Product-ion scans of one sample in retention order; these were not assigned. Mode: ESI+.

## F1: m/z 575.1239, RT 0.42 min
strong (>30%): 307.0430 306.0799 174.0381
medium (5-30%): 475.5088 472.3294 159.0278 104.9457
weak (<5%): 50.9017

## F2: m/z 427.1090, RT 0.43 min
strong (>30%): 159.0274 136.0613
medium (5-30%): 291.0692 231.0429
weak (<5%): 397.4137 381.6804 367.9778 348.0692 200.9310 177.0332 130.0501 112.8872

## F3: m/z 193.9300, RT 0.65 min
strong (>30%): 188.9242 135.0438 58.0655
medium (5-30%): 193.9298 170.9136 84.9597

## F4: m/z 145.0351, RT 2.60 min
strong (>30%): 122.0190
medium (5-30%): 121.9660 97.0076 84.9597
weak (<5%): 145.0349 104.0083 102.9699

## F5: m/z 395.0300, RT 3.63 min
strong (>30%): 385.0484 367.0377
medium (5-30%): 386.0541 370.0234 352.0140 349.0279
weak (<5%): 182.1333 130.9038 99.0725

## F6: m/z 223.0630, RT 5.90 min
strong (>30%): 223.0637 176.9801 84.9597
medium (5-30%): 199.9967 155.9745 135.8535 124.9792 102.8766 65.0721 50.0222

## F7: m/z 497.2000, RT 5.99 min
strong (>30%): 479.1864 343.1936 184.0733
medium (5-30%): 497.1985 452.5551 429.1147 326.7754 228.9785 221.1655 210.9683 172.9521 154.9408
weak (<5%): 60.0225

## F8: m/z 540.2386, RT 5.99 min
strong (>30%): 479.1862 343.1938
medium (5-30%): 497.1963 228.9781 210.9679 172.9518 154.9412
weak (<5%): 388.2489 316.1350 219.7595 101.9901 94.9807 50.9662 50.0803

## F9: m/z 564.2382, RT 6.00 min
strong (>30%): 503.1857 367.1933
medium (5-30%): 504.1884 228.9777 210.9674 197.9831 172.9519 154.9413
weak (<5%): 521.1982 368.9309 333.0766 258.1944 196.9845 190.9625 157.0341 136.9308 104.1064 56.9651

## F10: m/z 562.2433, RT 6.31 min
strong (>30%): 475.2123
medium (5-30%): 532.2349 476.2135 460.8950 457.2044 314.8780 210.9677 184.0726 173.9632 172.9518 154.9413
weak (<5%): 54.9607

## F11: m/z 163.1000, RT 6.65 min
strong (>30%): 131.9739 113.9634
medium (5-30%): 163.0975 140.9722 112.9663 105.0333 100.0239 90.9476 72.9372
weak (<5%): 140.0293 130.9774 121.9567 107.0858 71.9403 71.9295

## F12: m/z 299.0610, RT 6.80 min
strong (>30%): 62.0603
medium (5-30%): 299.0593 274.0296

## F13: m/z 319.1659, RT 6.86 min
strong (>30%): 319.1664
medium (5-30%): 89.0598
weak (<5%): 107.0658 99.9696 80.9480

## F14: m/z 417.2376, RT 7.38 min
strong (>30%): 343.1940
medium (5-30%): 361.2051 344.1975
weak (<5%): 322.9408 56.9651

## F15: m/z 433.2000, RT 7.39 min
strong (>30%): 359.1664
medium (5-30%): 415.1926 360.1699 358.1695 357.1509 169.0258 112.9994 90.9475 72.9372
weak (<5%): 355.1344 209.0231 178.9786 175.0206 154.9792 146.9734 81.0697 70.9580 55.9348

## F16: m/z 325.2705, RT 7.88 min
strong (>30%): 325.2704
weak (<5%): 311.3892 287.9987 196.1055 184.8899 167.0446 66.0681 53.9611

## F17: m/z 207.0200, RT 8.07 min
strong (>30%): 115.9639
medium (5-30%): 184.0013 165.9908 133.9744
weak (<5%): 165.1134 156.9909 116.9717

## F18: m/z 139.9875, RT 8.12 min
strong (>30%): 116.9717
medium (5-30%): 98.9611 74.0966 57.9352
weak (<5%): 139.9876 72.9373

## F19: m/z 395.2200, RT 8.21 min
strong (>30%): 349.1881 331.1772 313.1666 189.0052 177.0055 174.9900 173.0103 158.9948
medium (5-30%): 203.0210 191.0210 187.0262 185.0105 170.9946 167.0365 145.0157 130.9997 116.9842 116.9718

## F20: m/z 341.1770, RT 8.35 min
strong (>30%): 205.0164 201.0203 191.0006 187.0059 176.9852
medium (5-30%): 227.0378 219.0317 189.0049 183.0476 172.9908 171.0108 169.0323 159.0114 158.9739 144.9956 132.9953 71.0856 57.0704

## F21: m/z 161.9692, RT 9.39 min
strong (>30%): 105.0695 81.9004 64.9292

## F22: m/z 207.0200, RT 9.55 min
strong (>30%): 115.9638
medium (5-30%): 184.0012 165.9904 165.1137 133.9743
weak (<5%): 166.0968 156.9901 116.0523

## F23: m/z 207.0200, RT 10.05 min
strong (>30%): 115.9639
medium (5-30%): 184.0016 165.9912 133.9744
weak (<5%): 165.1134 156.9905 116.9715

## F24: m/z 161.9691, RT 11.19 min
strong (>30%): 69.9383

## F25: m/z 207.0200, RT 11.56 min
strong (>30%): 115.9639
medium (5-30%): 184.0014 133.9743
weak (<5%): 165.9911 156.9903 116.9720

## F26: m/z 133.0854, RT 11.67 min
strong (>30%): 123.9642 89.0596 89.0020 64.9275
medium (5-30%): 118.9672 98.0070 81.9469 62.9294 59.9305

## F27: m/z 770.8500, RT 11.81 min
strong (>30%): 226.9510 158.9638 90.9763
medium (5-30%): 362.9259 294.9373
weak (<5%): 706.6572 398.3610 361.7594 327.3931 161.8657

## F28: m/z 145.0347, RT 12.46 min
strong (>30%): 122.0190 121.9659
medium (5-30%): 118.9668 103.9550 97.0074 84.9597 62.9293
weak (<5%): 126.9552 104.0085 90.9476 55.9348

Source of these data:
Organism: Mus musculus
Acquired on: Q Exactive
Preparation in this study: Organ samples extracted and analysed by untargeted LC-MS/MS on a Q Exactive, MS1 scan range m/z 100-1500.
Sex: female
Data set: ABX 3D Mouse Plates 22-28
